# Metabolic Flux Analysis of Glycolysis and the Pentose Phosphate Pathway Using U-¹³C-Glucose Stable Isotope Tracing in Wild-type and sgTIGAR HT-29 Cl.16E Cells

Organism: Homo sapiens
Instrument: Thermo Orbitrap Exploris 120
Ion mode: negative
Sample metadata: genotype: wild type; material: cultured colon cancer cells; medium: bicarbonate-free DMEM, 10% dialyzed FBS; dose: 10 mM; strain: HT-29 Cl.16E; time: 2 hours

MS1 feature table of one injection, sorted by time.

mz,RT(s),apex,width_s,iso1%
188.010,244,1.0e6,2,7
228.028,244,4.1e5,4,10
179.056,244,3.2e5,1,-
182.057,244,2.5e5,4,-
112.052,244,3.8e5,3,-
117.019,245,5.3e5,4,-
288.070,245,3.4e5,3,12
188.010,245,6.4e5,1,-
77.015,245,2.5e5,2,-
146.966,245,9.1e5,2,-
168.989,245,5.2e5,5,-
114.056,245,5.1e5,3,-
89.024,246,1.9e6,1,-
130.062,246,5.7e5,1,-
194.906,246,2.2e5,7,-
167.021,246,1.7e6,2,5
220.007,246,1.6e6,2,5
116.929,246,7.7e5,2,-
79.957,246,5.7e5,1,-
118.993,246,4.6e5,2,-
224.021,246,3.7e5,2,-
112.923,246,3.3e5,7,-
347.075,246,3.2e5,1,-
158.939,246,2.7e5,1,-
374.094,246,2.3e5,1,-
160.936,246,2.2e5,1,-
293.049,246,2.0e5,2,-
138.040,246,1.8e5,2,-
300.040,246,5.8e5,1,14
85.004,246,5.3e5,3,-
74.025,246,5.3e5,22,-
215.040,247,2.0e6,1,-
283.114,247,1.9e6,1,-
265.048,247,1.6e6,1,-
273.000,247,1.4e6,2,-
283.103,247,8.3e5,1,-
118.051,247,8.1e5,2,-
235.037,247,8.0e5,1,-
286.040,247,7.8e5,1,-
173.018,247,7.6e5,1,-
119.017,247,6.8e5,2,-
221.031,247,6.6e5,1,-
293.033,247,3.4e5,1,-
259.982,247,3.3e5,1,-
197.029,247,2.5e5,1,-
164.000,247,2.0e5,1,-
116.972,247,1.5e6,1,-
112.052,247,7.5e5,5,-
244.102,247,4.9e5,2,-
179.056,247,4.1e5,2,-
241.092,247,2.8e5,1,-
506.058,247,1.9e5,1,-
523.068,247,1.5e6,2,-
517.013,247,1.4e6,2,-
435.010,247,1.2e6,2,-
763.022,247,1.0e6,2,-
485.003,247,8.6e5,1,-
201.070,247,7.6e5,1,-
181.966,247,6.9e5,2,-
632.000,247,4.4e5,1,-
529.123,247,3.3e5,1,-
567.006,247,1.5e6,3,-
441.065,247,1.4e6,2,-
769.077,247,1.3e6,2,-
447.035,247,1.1e6,3,-
283.029,247,8.1e5,1,-
813.015,247,7.3e5,1,-
402.053,247,6.6e5,1,-
143.991,247,5.8e5,1,-
1026.040,248,1.9e6,2,-
1032.094,248,1.1e6,2,-
484.056,248,9.1e5,2,-
927.028,248,8.9e5,1,-
845.025,248,8.8e5,1,-
77.559,248,6.8e5,2,-
86.671,248,5.7e5,1,-
648.062,248,5.5e5,2,-
772.997,248,1.9e6,6,-
605.071,248,1.8e6,2,-
373.010,248,1.8e6,6,-
687.074,248,1.4e6,2,-
855.000,248,1.3e6,2,-
207.014,248,1.2e6,2,-
993.544,248,1.1e6,2,-
851.081,248,8.8e5,2,-
591.981,248,7.8e5,2,-
744.065,248,1.4e6,3,-
208.006,248,1.3e6,3,-
127.001,248,1.3e6,15,-
580.059,248,1.1e6,4,-
334.050,248,1.0e6,2,-
566.060,248,8.0e5,2,-
459.078,248,1.5e6,2,-
238.047,248,1.2e6,2,-
416.053,248,1.1e6,2,-
774.995,248,7.1e5,2,-
911.081,249,1.6e6,2,-
701.023,249,1.4e6,11,-
498.056,249,1.4e6,3,-
610.988,249,1.3e6,5,-
